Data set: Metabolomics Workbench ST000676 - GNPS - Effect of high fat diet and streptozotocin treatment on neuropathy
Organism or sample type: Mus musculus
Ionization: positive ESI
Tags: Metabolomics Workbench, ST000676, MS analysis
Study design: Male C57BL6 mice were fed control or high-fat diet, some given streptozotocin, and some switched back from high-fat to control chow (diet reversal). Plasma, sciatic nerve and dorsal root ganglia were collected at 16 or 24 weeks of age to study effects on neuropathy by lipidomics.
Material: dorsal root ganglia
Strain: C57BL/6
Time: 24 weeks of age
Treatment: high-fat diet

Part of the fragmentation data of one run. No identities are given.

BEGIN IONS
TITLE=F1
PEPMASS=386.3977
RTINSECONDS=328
280.3005 53
282.3136 164
298.3001 32
298.3107 78
300.3171 26
308.3297 20
326.3422 68
327.1016 18
368.3553 266
369.1237 29
369.3306 24
369.3469 22
369.3816 44
386.3966 999
END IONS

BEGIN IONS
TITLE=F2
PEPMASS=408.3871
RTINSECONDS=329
113.1323 27
121.0293 25
149.0227 999
167.0325 111
261.1435 34
279.1566 87
360.3626 61
391.2845 556
408.3863 179
END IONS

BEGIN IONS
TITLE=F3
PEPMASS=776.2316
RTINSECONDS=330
223.0623 49
266.9978 54
281.0506 134
297.0802 48
341.0158 127
355.0691 320
371.0999 355
389.1110 29
429.0872 184
445.1184 197
503.1081 111
519.1418 34
741.1956 148
776.2326 999
END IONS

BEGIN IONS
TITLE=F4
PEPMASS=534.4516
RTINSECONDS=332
88.1127 719
249.2219 37
256.3034 107
363.1624 33
397.0450 35
405.2194 35
419.2367 137
419.2734 36
461.2745 38
475.2871 140
476.4489 102
517.3296 126
517.3509 46
534.4518 999
END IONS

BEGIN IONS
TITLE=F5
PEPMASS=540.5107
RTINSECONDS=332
59.0627 223
88.1114 153
191.1009 63
235.1000 76
312.3595 333
326.3622 102
453.4140 67
463.0981 45
464.4432 114
504.5395 79
523.2825 64
523.3818 161
523.4133 32
540.5049 999
END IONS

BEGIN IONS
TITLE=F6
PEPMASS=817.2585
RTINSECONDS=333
59.0625 53
184.0754 84
339.3035 21
626.5299 53
627.5300 56
628.5303 65
673.5002 35
674.5135 51
674.5366 46
730.5311 43
730.5512 46
758.4594 63
800.5495 50
817.2656 999
END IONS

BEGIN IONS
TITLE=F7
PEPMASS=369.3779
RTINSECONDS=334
70.0663 21
282.3140 272
283.3190 999
299.3131 24
309.3339 124
313.3313 37
326.3441 77
327.3447 610
END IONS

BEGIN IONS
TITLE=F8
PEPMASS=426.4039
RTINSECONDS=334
59.0621 538
83.0834 87
97.1034 48
177.1673 43
282.3157 323
298.3112 154
342.3473 45
366.3693 78
368.3531 492
370.3781 63
373.3767 47
408.3776 49
408.4160 131
409.4049 999
END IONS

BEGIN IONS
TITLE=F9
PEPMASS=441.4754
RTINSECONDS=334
59.0620 73
88.0777 23
88.1125 999
102.0940 27
102.1292 83
340.3492 37
340.3649 87
354.3754 283
355.3718 37
383.3093 52
383.4019 32
423.3758 61
424.3859 27
441.4753 859
END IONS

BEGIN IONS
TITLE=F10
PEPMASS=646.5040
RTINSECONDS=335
282.3184 169
308.3275 27
326.3347 71
326.3509 33
368.3518 999
368.4262 377
390.2433 37
587.3958 22
END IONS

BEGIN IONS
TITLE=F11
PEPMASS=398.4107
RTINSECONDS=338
59.0635 392
296.3218 63
310.3318 53
310.3555 87
338.3418 57
338.9678 57
340.3547 190
342.3831 57
345.3538 46
357.1513 46
380.4247 90
381.3744 60
381.3929 93
398.4091 999
END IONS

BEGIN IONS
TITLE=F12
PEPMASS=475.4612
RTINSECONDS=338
251.0462 406
307.1102 472
363.1732 999
419.2354 609
END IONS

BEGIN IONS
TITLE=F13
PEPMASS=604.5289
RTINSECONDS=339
74.0981 28
326.3776 999
548.3884 61
604.5298 225
END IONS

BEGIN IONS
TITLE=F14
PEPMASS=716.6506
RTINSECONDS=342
184.0727 272
185.0762 45
237.2126 20
285.2430 36
298.3483 20
326.3385 406
326.3768 999
339.2896 51
391.2905 23
575.5019 67
601.5117 56
657.4634 23
716.6543 375
END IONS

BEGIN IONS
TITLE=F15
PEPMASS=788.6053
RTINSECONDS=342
184.0724 176
601.5162 45
602.5243 55
603.5256 601
647.4991 31
730.5369 999
END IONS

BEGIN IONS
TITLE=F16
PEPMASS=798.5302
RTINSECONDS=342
149.0226 60
327.2883 71
391.2830 317
408.3185 27
408.4535 59
613.5099 980
618.5779 26
780.6151 29
798.5325 999
END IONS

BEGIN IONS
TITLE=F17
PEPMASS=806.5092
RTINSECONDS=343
184.0715 999
185.0734 174
186.0780 111
665.5060 148
719.4526 290
726.5992 58
END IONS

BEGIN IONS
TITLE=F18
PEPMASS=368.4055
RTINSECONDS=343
57.0758 6
88.1127 17
89.1154 11
199.9668 5
282.3142 150
308.3287 10
323.3306 10
324.3627 7
326.3401 74
350.3243 10
350.3787 9
351.2414 6
368.4047 999
END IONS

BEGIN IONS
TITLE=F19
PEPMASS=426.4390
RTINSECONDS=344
59.0615 168
282.2166 73
282.3134 443
298.3255 118
308.3318 151
310.3516 91
352.3647 123
366.3688 390
368.3831 168
370.3661 561
391.3925 86
408.3886 116
409.4030 620
426.4364 999
END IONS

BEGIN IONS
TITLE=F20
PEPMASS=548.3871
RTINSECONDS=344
251.0477 53
282.3167 191
307.1034 53
307.1190 67
324.3283 81
345.2102 76
363.1697 327
419.2368 270
472.4141 693
475.2974 999
490.4268 472
531.4038 848
531.4321 139
548.3885 109
END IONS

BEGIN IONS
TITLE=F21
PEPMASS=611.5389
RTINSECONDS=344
59.0639 15
149.1360 10
298.3403 48
299.3416 28
299.3659 7
387.1194 23
443.1575 5
443.1793 57
499.2151 21
499.2433 260
553.5300 9
555.3034 255
611.5356 999
END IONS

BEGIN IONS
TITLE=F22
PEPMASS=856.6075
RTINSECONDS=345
184.0734 492
185.0753 117
186.0788 50
298.3463 999
326.3474 74
396.4615 30
531.4115 98
577.5225 61
578.5352 73
579.5237 270
671.5111 57
769.4637 54
776.6052 216
839.5480 65
END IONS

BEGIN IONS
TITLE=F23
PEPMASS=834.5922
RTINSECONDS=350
184.0731 76
262.2509 13
556.5354 23
574.5616 8
579.5156 9
632.4189 9
649.5188 182
689.4888 11
703.5600 19
703.5855 24
736.6043 134
754.6155 33
776.5766 9
834.5869 999
END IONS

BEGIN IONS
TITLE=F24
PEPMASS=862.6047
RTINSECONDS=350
184.0715 23
264.2664 70
502.5040 52
520.5062 208
538.5132 45
677.5476 999
764.6374 33
804.5581 214
844.6155 260
END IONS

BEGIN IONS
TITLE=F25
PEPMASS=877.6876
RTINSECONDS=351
184.0730 161
264.2626 35
298.3420 35
599.5181 88
600.5479 32
600.5768 35
692.6414 66
703.5698 830
762.6270 264
780.6572 70
819.6008 41
860.5866 90
860.6234 42
877.6880 999
END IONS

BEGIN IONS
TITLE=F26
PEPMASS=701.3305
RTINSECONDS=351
184.0726 165
575.5029 999
END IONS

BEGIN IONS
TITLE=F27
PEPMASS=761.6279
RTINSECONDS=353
184.0729 246
576.5051 23
703.5735 999
END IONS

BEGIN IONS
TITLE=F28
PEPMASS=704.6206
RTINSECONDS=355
86.0974 23
124.9997 56
184.0725 999
185.0755 369
686.5668 109
702.3279 53
END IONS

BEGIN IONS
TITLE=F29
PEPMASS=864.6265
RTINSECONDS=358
184.0729 36
677.5505 28
678.5517 42
679.5629 999
806.5684 360
END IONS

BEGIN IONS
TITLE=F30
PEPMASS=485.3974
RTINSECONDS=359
97.0629 14
121.0295 26
149.0593 77
165.0910 298
263.2726 11
303.2970 25
317.3124 12
321.3187 266
363.3235 12
441.3716 17
467.2695 11
467.3575 19
467.4450 14
485.3988 999
END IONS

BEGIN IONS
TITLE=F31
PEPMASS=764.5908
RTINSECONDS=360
184.0732 53
337.2738 134
579.5245 54
623.5019 999
706.5379 320
END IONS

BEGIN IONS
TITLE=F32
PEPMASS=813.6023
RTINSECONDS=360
341.3060 96
342.3094 87
627.5352 205
628.5375 999
END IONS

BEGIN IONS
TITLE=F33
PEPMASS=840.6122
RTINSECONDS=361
184.0729 55
651.5337 46
653.5475 139
654.5542 197
655.5575 999
699.5254 105
782.5703 371
END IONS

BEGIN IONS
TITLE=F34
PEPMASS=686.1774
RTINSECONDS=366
149.0267 53
207.0319 62
223.0653 142
266.9998 110
279.1621 116
281.0481 227
297.0818 77
341.0065 103
355.0679 650
371.1037 293
373.0746 46
391.2844 183
429.0799 97
686.1863 999
END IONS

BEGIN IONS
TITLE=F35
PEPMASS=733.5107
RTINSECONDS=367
86.0972 25
125.0000 56
184.0730 999
185.0758 373
731.2098 97
END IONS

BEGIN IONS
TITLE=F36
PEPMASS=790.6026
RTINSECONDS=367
184.0731 141
369.3524 21
603.5363 49
604.5370 84
605.5431 408
649.5189 58
732.5557 999
END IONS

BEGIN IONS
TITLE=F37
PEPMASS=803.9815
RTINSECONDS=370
184.0739 615
413.2672 185
604.5194 102
604.5552 87
618.5508 891
619.5520 155
621.4769 999
717.5962 133
745.4763 916
758.5779 148
782.5742 521
782.6313 93
783.5685 988
784.5695 356
END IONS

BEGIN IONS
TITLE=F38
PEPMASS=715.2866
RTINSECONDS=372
184.0766 27
184.0878 22
312.2580 28
325.1705 29
573.4880 246
574.4901 999
574.5297 117
600.4882 26
600.5090 133
600.5427 39
698.4849 42
END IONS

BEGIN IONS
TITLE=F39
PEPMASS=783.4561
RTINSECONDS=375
86.0973 32
124.9994 77
184.0723 999
185.0748 418
496.3367 31
497.3434 33
781.0713 153
END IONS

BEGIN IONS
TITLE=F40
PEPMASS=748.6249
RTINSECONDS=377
184.0728 261
185.0745 40
203.1788 45
269.2231 29
290.2850 26
361.2738 999
387.2858 24
388.2613 622
462.2958 25
484.2810 95
563.5388 298
607.5052 522
730.5142 47
END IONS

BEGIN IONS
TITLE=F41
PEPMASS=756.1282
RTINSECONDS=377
184.0728 999
185.0728 117
264.2682 81
337.2751 66
612.5298 94
612.5522 88
615.5148 142
696.4579 94
697.4825 38
731.6259 142
732.5494 77
738.5971 149
738.6535 226
739.5224 136
END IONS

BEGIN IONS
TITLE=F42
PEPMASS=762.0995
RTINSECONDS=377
124.9996 40
184.0724 999
185.0759 301
186.0777 211
187.0813 34
577.5241 159
END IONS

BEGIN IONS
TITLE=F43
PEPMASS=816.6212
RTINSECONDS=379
184.0726 123
631.5580 69
758.5696 999
816.6190 237
END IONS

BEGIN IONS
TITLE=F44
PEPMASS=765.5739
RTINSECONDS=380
579.5338 98
580.5378 133
623.5028 79
624.5077 999
END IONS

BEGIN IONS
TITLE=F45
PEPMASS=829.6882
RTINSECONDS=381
184.0721 202
459.2192 50
460.2282 36
601.5009 19
630.5740 14
644.5746 85
646.4814 65
647.4916 36
688.5139 16
742.4822 278
770.4833 48
771.5251 23
811.6738 14
829.6807 999
END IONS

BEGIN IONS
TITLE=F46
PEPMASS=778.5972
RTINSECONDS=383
125.0042 52
184.0721 999
368.4174 45
591.5482 76
592.5373 115
593.5438 577
603.5332 48
605.5488 64
606.5691 51
623.4982 142
623.5208 52
637.5121 203
720.5544 761
743.6039 50
END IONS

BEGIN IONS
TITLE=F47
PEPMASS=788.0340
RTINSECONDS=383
184.0729 256
185.0758 84
186.0764 63
603.5326 999
END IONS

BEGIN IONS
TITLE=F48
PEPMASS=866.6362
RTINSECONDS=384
184.0728 92
681.5812 848
725.5477 22
808.5851 999
END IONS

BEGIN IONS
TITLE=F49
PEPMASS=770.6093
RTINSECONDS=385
184.0726 36
313.2737 34
341.3051 81
579.5319 50
580.5381 83
581.5413 387
591.5018 20
627.5339 999
629.5410 72
753.5443 153
END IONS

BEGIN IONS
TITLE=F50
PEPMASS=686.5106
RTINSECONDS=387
149.0240 92
297.2393 60
299.2545 138
311.2582 69
313.2757 73
388.2634 61
391.2837 140
413.2898 149
427.3087 54
441.3187 140
523.4724 427
537.4830 55
545.4890 93
686.5204 999
END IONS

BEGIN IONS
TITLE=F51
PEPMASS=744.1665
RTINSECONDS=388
184.0722 37
601.5244 110
602.5231 469
603.5255 999
END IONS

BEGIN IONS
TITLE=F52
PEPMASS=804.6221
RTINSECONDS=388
184.0720 186
605.5491 881
621.4811 42
745.4783 44
746.5676 999
END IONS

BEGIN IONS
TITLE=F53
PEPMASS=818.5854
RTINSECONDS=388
184.0723 61
631.5628 56
632.5701 75
633.5734 413
675.5352 78
676.5391 141
677.5406 999
731.5997 20
760.5790 87
END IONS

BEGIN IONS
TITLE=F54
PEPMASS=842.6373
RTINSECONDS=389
184.0726 110
656.5699 23
657.5731 137
701.5458 42
784.5855 999
842.6264 283
END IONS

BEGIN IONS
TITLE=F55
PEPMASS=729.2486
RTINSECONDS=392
184.0726 688
264.2648 181
265.2758 218
302.2994 272
390.2633 176
391.2733 177
547.5236 254
548.5332 915
548.5662 392
549.5104 471
549.5495 942
565.5432 584
566.5614 372
567.5450 999
END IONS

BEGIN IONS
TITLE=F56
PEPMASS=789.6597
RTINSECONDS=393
184.0719 257
603.5353 109
604.5356 968
605.5495 440
648.5092 21
649.5129 35
730.4717 21
731.6053 999
END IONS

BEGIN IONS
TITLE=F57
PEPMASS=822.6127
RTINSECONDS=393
184.0722 904
185.0743 49
387.2886 41
605.5397 84
605.5670 38
606.5345 70
606.5586 39
633.5668 105
637.5340 49
679.5643 65
681.5392 37
734.5648 186
735.5652 999
END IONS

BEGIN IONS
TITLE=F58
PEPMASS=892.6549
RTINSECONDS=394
184.0732 72
630.6212 41
631.6212 38
632.6244 97
648.6195 55
649.6316 54
650.6364 165
707.5941 999
751.5540 35
791.5512 38
794.6470 116
812.6785 181
832.5490 71
834.6009 927
END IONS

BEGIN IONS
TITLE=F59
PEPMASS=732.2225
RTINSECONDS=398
125.0000 24
184.0734 999
185.0762 109
590.5233 27
591.5298 76
714.5972 29
END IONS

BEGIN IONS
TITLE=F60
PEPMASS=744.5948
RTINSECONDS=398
184.0733 258
236.2371 12
252.2669 12
264.2684 73
282.2816 9
534.5215 31
546.5253 139
548.5410 16
564.5359 166
582.5436 17
603.5270 50
726.5889 397
744.5901 999
END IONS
